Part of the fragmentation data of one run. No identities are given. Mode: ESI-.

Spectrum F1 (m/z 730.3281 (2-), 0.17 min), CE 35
135.7610 : 7.2,
136.2111 : 7.7,
149.8165 : 8.5,
158.9747 : 13.0,
173.4031 : 100.0,
173.4128 : 27.4,
196.0950 : 8.5,
210.9140 : 8.7,
245.5554 : 9.5,
251.4813 : 9.9,
276.7515 : 9.4,
391.5342 : 10.4,
441.2457 : 9.6,
462.2824 : 20.6,
477.0146 : 11.0,
684.4317 : 21.5,
1026.6156 : 12.2,
1049.4910 : 11.4

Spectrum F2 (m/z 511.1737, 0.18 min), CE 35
80.9049 : 28.1,
102.9561 : 84.6,
111.8575 : 29.0,
144.1602 : 30.5,
158.9552 : 27.4,
238.9301 : 61.9,
260.8818 : 31.2,
306.9178 : 35.9,
333.0709 : 100.0,
465.1669 : 70.3,
500.9957 : 31.0

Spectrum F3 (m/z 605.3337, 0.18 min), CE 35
93.0457 : 19.3,
100.9330 : 100.0,
115.9200 : 56.9,
158.9746 : 95.8,
193.8259 : 17.8,
424.8180 : 18.5,
601.8978 : 23.2

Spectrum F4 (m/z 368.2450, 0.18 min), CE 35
90.0819 : 26.4,
93.0217 : 23.5,
107.1157 : 24.5,
147.9314 : 22.1,
205.8167 : 27.4,
224.0762 : 54.0,
239.0836 : 24.6,
268.0662 : 41.2,
273.7464 : 27.1,
296.0984 : 33.5,
324.0911 : 100.0

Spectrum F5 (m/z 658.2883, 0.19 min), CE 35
97.9457 : 5.7,
100.9329 : 9.3,
112.9847 : 6.6,
177.9440 : 5.9,
247.1135 : 6.5,
253.0299 : 6.7,
350.0845 : 7.6,
375.2377 : 11.2,
462.2857 : 11.4,
480.2950 : 100.0,
612.3920 : 64.3

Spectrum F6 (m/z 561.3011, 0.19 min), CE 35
112.9853 : 91.6,
179.8114 : 81.2,
180.0253 : 72.9,
202.8960 : 81.3,
253.1718 : 100.0,
378.3911 : 80.5

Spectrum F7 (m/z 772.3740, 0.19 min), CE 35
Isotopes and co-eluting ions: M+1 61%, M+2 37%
100.9329 : 56.1,
106.0488 : 22.3,
120.0879 : 26.1,
127.9504 : 29.7,
158.9745 : 100.0,
246.1092 : 39.2,
261.1513 : 41.0,
344.7386 : 47.3,
442.0929 : 38.8,
470.2026 : 42.9,
479.5189 : 43.7,
523.1136 : 51.7,
594.3806 : 49.1,
748.0832 : 41.1

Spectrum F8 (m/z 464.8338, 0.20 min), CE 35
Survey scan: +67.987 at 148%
260.8721 : 100.0,
262.1830 : 14.6,
328.8592 : 58.2,
396.8455 : 19.6

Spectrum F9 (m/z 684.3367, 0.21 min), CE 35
112.9848 : 100.0,
117.0948 : 34.0,
249.7723 : 33.9,
265.8687 : 36.6,
291.1474 : 35.1,
464.3166 : 33.3,
506.3220 : 41.4,
628.2912 : 37.3,
649.0888 : 36.2

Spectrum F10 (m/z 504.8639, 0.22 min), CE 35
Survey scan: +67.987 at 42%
70.3795 : 11.7,
76.2391 : 11.6,
77.3192 : 11.5,
96.2287 : 12.2,
96.3955 : 10.7,
147.2702 : 11.6,
147.2869 : 16.8,
147.2969 : 28.0,
147.3057 : 33.3,
147.3156 : 48.3,
147.3252 : 22.8,
164.9265 : 25.1,
165.6149 : 11.9,
173.4066 : 100.0,
174.9551 : 12.0,
398.5874 : 12.6,
450.2552 : 12.8

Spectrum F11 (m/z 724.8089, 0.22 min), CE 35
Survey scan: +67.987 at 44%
115.9194 : 51.5,
215.2366 : 65.8,
248.9003 : 100.0,
248.9605 : 49.1,
268.3316 : 54.5,
307.3576 : 59.4,
316.8885 : 77.0,
452.8582 : 72.6,
494.7327 : 61.6

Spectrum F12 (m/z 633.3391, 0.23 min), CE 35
78.0789 : 84.0,
111.9056 : 100.0,
117.8710 : 89.7,
149.8954 : 85.4,
155.0663 : 80.7,
195.9130 : 89.3,
198.9176 : 92.4,
214.9888 : 90.5

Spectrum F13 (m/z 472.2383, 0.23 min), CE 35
67.0895 : 88.9,
73.9589 : 85.4,
94.0264 : 92.3,
100.0380 : 99.2,
102.9768 : 81.2,
128.9720 : 96.1,
152.9830 : 88.6,
319.7657 : 92.7,
328.1450 : 100.0

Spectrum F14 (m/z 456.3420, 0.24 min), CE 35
112.9366 : 21.8,
155.9828 : 24.9,
181.8588 : 22.7,
245.8823 : 25.2,
277.7182 : 23.8,
287.0431 : 25.0,
317.3748 : 22.5,
365.7099 : 25.2,
392.2337 : 100.0,
410.2452 : 75.3

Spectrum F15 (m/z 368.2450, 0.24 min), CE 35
77.8962 : 20.2,
151.8331 : 17.7,
164.9203 : 18.0,
199.0444 : 29.8,
224.0760 : 47.9,
254.0496 : 21.0,
262.1056 : 16.1,
268.3037 : 18.1,
296.0969 : 58.2,
324.0918 : 100.0,
324.1171 : 16.2

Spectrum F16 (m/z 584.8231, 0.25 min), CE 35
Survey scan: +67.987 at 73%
105.5736 : 17.5,
173.4013 : 82.0,
173.4110 : 100.0,
199.2618 : 15.6,
244.8870 : 45.7,
312.8732 : 41.8,
446.1811 : 18.6

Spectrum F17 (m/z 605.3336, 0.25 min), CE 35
94.9158 : 31.3,
100.9330 : 100.0,
115.9202 : 48.6,
158.9747 : 97.6,
163.9938 : 33.0,
266.7425 : 35.7,
481.3964 : 32.6

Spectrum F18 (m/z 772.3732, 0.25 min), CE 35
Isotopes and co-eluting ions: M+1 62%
90.0219 : 29.8,
100.9329 : 95.9,
117.0846 : 45.6,
158.9742 : 100.0,
193.8471 : 60.4,
194.2244 : 53.8,
205.9783 : 65.9,
234.0285 : 58.0,
302.9446 : 54.5,
462.2842 : 62.2,
645.5134 : 68.0

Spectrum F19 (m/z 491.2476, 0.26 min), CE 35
100.9330 : 100.0,
115.9200 : 62.0,
158.9746 : 91.8,
183.1444 : 8.0,
220.1238 : 8.2,
331.2656 : 9.6,
357.1257 : 9.1

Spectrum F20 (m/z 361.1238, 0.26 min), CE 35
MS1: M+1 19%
61.9878 : 100.0,
65.9265 : 5.5,
109.9634 : 4.7,
144.8881 : 5.1,
170.2031 : 5.2,
185.9843 : 5.0,
269.7937 : 5.5,
275.3178 : 5.9,
311.3723 : 4.6,
358.1383 : 4.7

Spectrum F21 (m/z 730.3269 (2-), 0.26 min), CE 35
158.9746 : 11.0,
173.4079 : 100.0,
177.8383 : 9.9,
219.9556 : 8.2,
221.4533 : 8.1,
236.7739 : 8.1,
251.9747 : 8.7,
330.1223 : 7.9,
341.2553 : 8.5,
448.3622 : 7.8,
449.2045 : 8.5,
484.3980 : 8.2,
552.3347 : 12.9,
594.3815 : 14.5,
621.1451 : 9.3,
684.4297 : 32.9,
766.6913 : 8.5,
894.7962 : 9.3

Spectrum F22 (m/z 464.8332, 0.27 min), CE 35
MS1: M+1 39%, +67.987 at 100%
116.0919 : 14.0,
146.9226 : 22.7,
152.1899 : 15.6,
176.8295 : 15.5,
181.8274 : 19.4,
260.8719 : 100.0,
291.9512 : 18.3,
328.8601 : 44.8,
396.8446 : 22.6

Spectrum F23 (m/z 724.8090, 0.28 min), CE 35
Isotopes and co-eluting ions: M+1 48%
112.9854 : 48.7,
148.0821 : 40.7,
151.0654 : 34.8,
222.1445 : 41.2,
227.9794 : 40.4,
248.9005 : 100.0,
314.2916 : 37.5,
316.8871 : 43.1,
384.8748 : 52.0,
628.1840 : 44.1,
675.6569 : 38.3

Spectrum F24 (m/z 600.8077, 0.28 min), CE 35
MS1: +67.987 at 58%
78.0420 : 36.2,
97.0878 : 35.9,
260.8712 : 72.0,
288.0464 : 34.8,
310.2918 : 37.6,
328.8594 : 100.0,
375.3711 : 43.7,
387.4213 : 35.2,
396.8485 : 53.8,
464.8332 : 52.0,
470.8983 : 36.9,
538.9224 : 35.4,
554.3669 : 36.0

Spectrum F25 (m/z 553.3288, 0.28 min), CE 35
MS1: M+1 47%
78.0782 : 73.4,
100.9332 : 100.0,
170.9998 : 73.6,
315.3179 : 71.6,
351.3834 : 82.9,
493.2768 : 77.7

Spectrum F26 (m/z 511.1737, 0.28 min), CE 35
73.9124 : 16.7,
102.9562 : 46.2,
164.9952 : 20.8,
238.9299 : 24.8,
260.8001 : 19.5,
289.1147 : 20.2,
306.8572 : 21.0,
306.9150 : 20.0,
315.0600 : 24.7,
333.0719 : 100.0,
368.0819 : 24.1,
374.8464 : 24.6,
465.1676 : 45.7,
467.8770 : 22.0

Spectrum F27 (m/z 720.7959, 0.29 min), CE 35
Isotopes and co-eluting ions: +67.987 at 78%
85.9223 : 76.7,
90.8663 : 88.4,
197.2042 : 72.0,
568.8669 : 100.0,
701.9109 : 76.3

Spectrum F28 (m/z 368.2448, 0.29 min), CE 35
82.0910 : 16.4,
147.0909 : 17.3,
148.1488 : 15.4,
178.9465 : 21.3,
183.0485 : 20.0,
224.0757 : 31.2,
254.1505 : 17.6,
268.0651 : 21.7,
296.0974 : 40.0,
324.0917 : 100.0,
325.9724 : 19.1

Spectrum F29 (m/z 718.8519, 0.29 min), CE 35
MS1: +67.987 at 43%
89.9464 : 71.5,
128.9750 : 71.1,
152.8577 : 69.4,
174.9559 : 100.0,
181.9311 : 72.6,
223.1452 : 76.4

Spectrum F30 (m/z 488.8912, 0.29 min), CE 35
134.1660 : 53.5,
148.9558 : 79.4,
164.9631 : 59.0,
216.9426 : 100.0,
265.1180 : 53.6,
266.0179 : 59.5,
451.8438 : 56.0,
462.1244 : 57.9

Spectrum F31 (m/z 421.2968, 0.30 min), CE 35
89.0238 : 100.0,
93.0049 : 15.7,
94.9977 : 15.1,
137.0784 : 15.3,
205.9944 : 16.8,
214.9950 : 17.4,
216.9429 : 19.3,
341.7379 : 16.4,
378.2261 : 17.0,
380.9453 : 15.4

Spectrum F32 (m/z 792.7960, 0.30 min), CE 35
99.9368 : 42.0,
112.9851 : 64.2,
115.8807 : 51.0,
157.1721 : 71.4,
170.0668 : 57.7,
248.8982 : 100.0,
248.9582 : 69.9,
259.8171 : 72.0,
380.3937 : 68.0,
421.0042 : 73.0,
625.7305 : 82.5,
749.5820 : 79.8,
787.8739 : 85.5

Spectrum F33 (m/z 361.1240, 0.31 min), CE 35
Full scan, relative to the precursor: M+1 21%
61.9878 : 100.0,
74.9774 : 5.6,
159.0019 : 4.8,
185.1698 : 5.7,
189.9466 : 5.3,
205.2393 : 4.6,
216.1060 : 4.9,
221.1532 : 5.1,
316.0634 : 5.9

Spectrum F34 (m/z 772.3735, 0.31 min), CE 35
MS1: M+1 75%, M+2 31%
87.9657 : 24.5,
93.9438 : 26.1,
100.9331 : 79.4,
115.9200 : 48.8,
129.9066 : 39.2,
140.0016 : 40.5,
158.9745 : 100.0,
159.9650 : 40.0,
170.9717 : 39.4,
248.0453 : 46.1,
276.1367 : 48.6,
353.3028 : 51.1,
535.4020 : 61.5,
614.4913 : 52.1

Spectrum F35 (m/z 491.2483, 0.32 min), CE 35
99.1103 : 11.4,
100.9330 : 93.5,
115.9201 : 51.4,
121.8547 : 11.5,
158.9746 : 100.0,
264.9376 : 11.8,
294.2448 : 13.3,
331.2688 : 14.1,
401.0475 : 12.8

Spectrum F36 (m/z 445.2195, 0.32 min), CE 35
66.0522 : 5.4,
68.9953 : 29.2,
112.9850 : 100.0,
158.1996 : 5.3,
240.8672 : 5.9,
368.2269 : 5.5,
374.9484 : 4.7

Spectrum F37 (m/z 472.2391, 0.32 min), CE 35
99.0636 : 78.1,
136.1133 : 80.5,
224.2186 : 77.8,
262.1571 : 100.0,
265.2545 : 93.9,
281.9292 : 93.3,
324.9618 : 89.5,
447.3247 : 93.1,
454.6668 : 84.5

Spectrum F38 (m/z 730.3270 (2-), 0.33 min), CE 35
158.9748 : 19.3,
162.9489 : 10.9,
171.5070 : 9.9,
173.4083 : 100.0,
200.3537 : 10.0,
204.9786 : 11.4,
206.4590 : 13.9,
325.1345 : 12.9,
406.2875 : 14.3,
419.5455 : 12.9,
552.3354 : 20.2,
587.7833 : 14.9,
594.3845 : 19.1,
684.4309 : 39.8,
718.9318 : 12.6,
913.6290 : 14.4,
1042.9230 : 14.2,
1043.0612 : 15.0

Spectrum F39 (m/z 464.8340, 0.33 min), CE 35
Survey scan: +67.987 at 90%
192.9287 : 15.4,
231.1836 : 13.6,
260.8719 : 100.0,
328.8589 : 46.6,
339.6945 : 12.9,
386.8647 : 14.9

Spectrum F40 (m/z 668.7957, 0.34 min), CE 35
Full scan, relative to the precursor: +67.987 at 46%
110.0238 : 71.1,
308.1279 : 90.2,
315.0647 : 84.3,
396.8450 : 100.0,
464.8333 : 85.6,
532.8216 : 76.6,
593.2911 : 75.3,
663.5346 : 83.4

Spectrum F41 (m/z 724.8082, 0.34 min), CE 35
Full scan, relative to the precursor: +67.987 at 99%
82.8866 : 34.6,
113.8656 : 36.1,
128.0258 : 40.9,
137.0264 : 41.7,
145.8910 : 34.9,
248.9001 : 77.0,
263.8434 : 39.6,
311.9483 : 36.7,
316.8881 : 100.0,
384.8749 : 53.7,
452.3490 : 35.9,
659.2774 : 38.5

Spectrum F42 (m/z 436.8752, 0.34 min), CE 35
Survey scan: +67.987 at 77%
98.0841 : 65.9,
119.1406 : 69.5,
164.9263 : 100.0,
356.2353 : 63.2

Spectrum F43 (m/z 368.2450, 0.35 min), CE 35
116.1209 : 29.0,
224.0760 : 74.8,
268.0650 : 45.9,
268.7282 : 25.3,
275.1026 : 25.7,
296.0967 : 85.1,
324.0916 : 100.0,
342.1227 : 28.2

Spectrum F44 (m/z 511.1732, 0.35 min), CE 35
89.0632 : 20.8,
100.9328 : 32.0,
102.9562 : 62.8,
112.9852 : 28.1,
153.9810 : 21.8,
158.9747 : 27.1,
229.1417 : 22.4,
238.8705 : 31.8,
238.9307 : 31.0,
260.8823 : 29.1,
306.9164 : 31.7,
315.0615 : 23.2,
317.7575 : 22.8,
333.0721 : 100.0,
335.3783 : 23.2,
374.8466 : 22.3,
434.6820 : 21.7,
465.1689 : 79.8

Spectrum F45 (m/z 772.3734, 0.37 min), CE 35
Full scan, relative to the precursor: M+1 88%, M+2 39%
89.9789 : 20.7,
94.0641 : 23.3,
96.0421 : 25.2,
100.9330 : 40.3,
109.1406 : 36.6,
115.9200 : 52.6,
120.8839 : 31.4,
122.0340 : 34.1,
158.9743 : 100.0,
165.1338 : 39.7,
207.0710 : 49.7,
223.8530 : 47.6,
236.1014 : 45.9,
236.8157 : 44.5,
355.6856 : 51.1,
373.2375 : 58.7,
558.1913 : 52.2,
594.3779 : 76.3

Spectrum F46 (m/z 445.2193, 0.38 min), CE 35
68.9953 : 28.5,
97.0163 : 5.0,
104.9531 : 5.4,
112.9850 : 100.0,
170.7881 : 5.1,
240.9304 : 4.8,
428.8591 : 4.7

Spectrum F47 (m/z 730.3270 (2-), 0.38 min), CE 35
158.9744 : 20.8,
170.7781 : 9.6,
173.3999 : 35.5,
173.4097 : 100.0,
201.4486 : 10.1,
233.3829 : 10.2,
258.3574 : 12.7,
277.5212 : 10.1,
278.2781 : 11.3,
280.7079 : 9.9,
400.4506 : 10.3,
462.2827 : 13.6,
552.3318 : 17.0,
594.3784 : 12.6,
639.8089 : 11.7,
684.4307 : 26.7,
765.7230 : 11.1,
769.7463 : 11.1

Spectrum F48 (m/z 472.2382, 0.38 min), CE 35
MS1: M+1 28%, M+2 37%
68.2678 : 23.4,
73.1349 : 27.0,
77.7326 : 23.3,
93.3673 : 31.6,
133.6774 : 25.8,
135.7671 : 25.5,
147.2968 : 43.7,
147.3064 : 56.3,
147.3161 : 100.0,
147.3251 : 46.4,
147.3335 : 31.8,
147.3425 : 29.3,
173.4015 : 99.6,
173.4111 : 95.5,
281.0976 : 27.1,
321.6500 : 29.5,
380.8972 : 27.6,
384.2801 : 27.0

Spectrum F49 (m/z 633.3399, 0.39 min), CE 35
96.8622 : 74.9,
196.1724 : 81.3,
222.0522 : 92.8,
237.9922 : 78.5,
251.2942 : 86.3,
273.3421 : 95.2,
287.7913 : 83.2,
373.3848 : 86.5,
385.0703 : 100.0,
478.1295 : 92.0,
565.4397 : 99.3

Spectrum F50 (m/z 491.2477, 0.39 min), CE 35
72.0756 : 9.7,
89.1006 : 9.4,
100.9330 : 100.0,
115.9201 : 56.0,
157.0426 : 8.6,
158.9746 : 73.8,
185.9382 : 9.5,
186.8290 : 8.9,
191.0542 : 10.4,
375.8553 : 9.5,
413.2469 : 9.6,
431.4103 : 12.7

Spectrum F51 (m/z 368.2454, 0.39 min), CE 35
70.0822 : 15.2,
135.8318 : 14.9,
160.0045 : 16.4,
179.1833 : 18.3,
224.0760 : 61.3,
247.7837 : 15.1,
256.3064 : 16.5,
296.0966 : 52.7,
324.0918 : 100.0

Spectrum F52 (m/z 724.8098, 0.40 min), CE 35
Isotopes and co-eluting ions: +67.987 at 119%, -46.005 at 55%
112.9858 : 53.9,
248.9001 : 100.0,
316.8871 : 62.8,
316.9448 : 50.8,
452.8629 : 71.6,
539.5478 : 47.2,
581.9195 : 48.3,
595.3311 : 46.8

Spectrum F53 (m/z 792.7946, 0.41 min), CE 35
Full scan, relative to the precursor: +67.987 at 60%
93.9032 : 37.1,
106.9481 : 51.8,
110.0762 : 42.7,
121.8500 : 53.6,
177.8754 : 65.9,
190.7863 : 77.7,
248.8996 : 72.9,
257.1173 : 63.4,
306.1857 : 73.5,
316.8849 : 100.0

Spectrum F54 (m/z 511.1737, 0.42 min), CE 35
102.9562 : 99.7,
112.9849 : 44.3,
150.0619 : 33.7,
155.0021 : 27.3,
202.0935 : 31.0,
238.8693 : 34.9,
238.9308 : 67.3,
260.8819 : 60.2,
298.7427 : 30.7,
333.0715 : 100.0,
362.8569 : 31.6,
465.1687 : 89.4

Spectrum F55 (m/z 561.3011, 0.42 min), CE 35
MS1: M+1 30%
86.0569 : 72.2,
108.9254 : 100.0,
168.1260 : 86.7,
199.0369 : 82.1,
333.6550 : 77.6

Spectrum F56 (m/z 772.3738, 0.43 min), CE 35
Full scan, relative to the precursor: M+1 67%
94.1166 : 45.2,
97.9835 : 42.4,
100.9330 : 57.7,
115.9199 : 72.8,
158.9744 : 100.0,
189.0980 : 64.3,
213.0253 : 74.8,
346.2234 : 85.6,
385.1836 : 74.2,
400.4118 : 86.1,
536.4641 : 79.5,
563.0441 : 77.4,
767.5029 : 84.5

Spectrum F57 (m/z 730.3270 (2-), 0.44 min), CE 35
137.5841 : 8.8,
143.8517 : 9.9,
173.4031 : 100.0,
173.4128 : 33.7,
250.6877 : 11.9,
266.8320 : 14.3,
272.0552 : 11.4,
301.4019 : 11.5,
331.1850 : 12.1,
521.0478 : 11.6,
538.8344 : 11.7,
552.3317 : 20.4,
573.5918 : 11.5,
684.4299 : 25.7,
734.8694 : 12.0

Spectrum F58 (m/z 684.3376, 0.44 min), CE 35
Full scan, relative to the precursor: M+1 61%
103.9485 : 32.4,
112.9848 : 100.0,
115.8476 : 32.4,
116.0845 : 38.2,
122.9884 : 36.9,
136.9227 : 34.6,
148.9341 : 36.8,
219.8522 : 32.2,
241.8168 : 36.4,
311.9300 : 34.5

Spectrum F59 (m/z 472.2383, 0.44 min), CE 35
68.0657 : 76.0,
134.9859 : 87.5,
183.0062 : 100.0,
292.2821 : 81.6

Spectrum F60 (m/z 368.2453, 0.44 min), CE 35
64.9690 : 15.4,
88.9866 : 17.0,
95.9105 : 16.6,
183.0493 : 21.0,
197.2225 : 16.5,
199.0442 : 26.2,
224.0760 : 33.8,
245.0060 : 20.2,
245.2996 : 16.6,
268.0656 : 22.3,
296.0966 : 69.2,
300.9731 : 16.4,
302.1740 : 17.1,
324.0919 : 100.0

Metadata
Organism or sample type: Homo sapiens
Acquired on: Obitrap ID-X Tribrid
Sample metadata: decomposition stage: Fresh; clinical group: deceased body donor; material: tibial bone; method: HILIC, negative ESI, metabolomics; time: 2-10 days (fresh, pre-placement)
Data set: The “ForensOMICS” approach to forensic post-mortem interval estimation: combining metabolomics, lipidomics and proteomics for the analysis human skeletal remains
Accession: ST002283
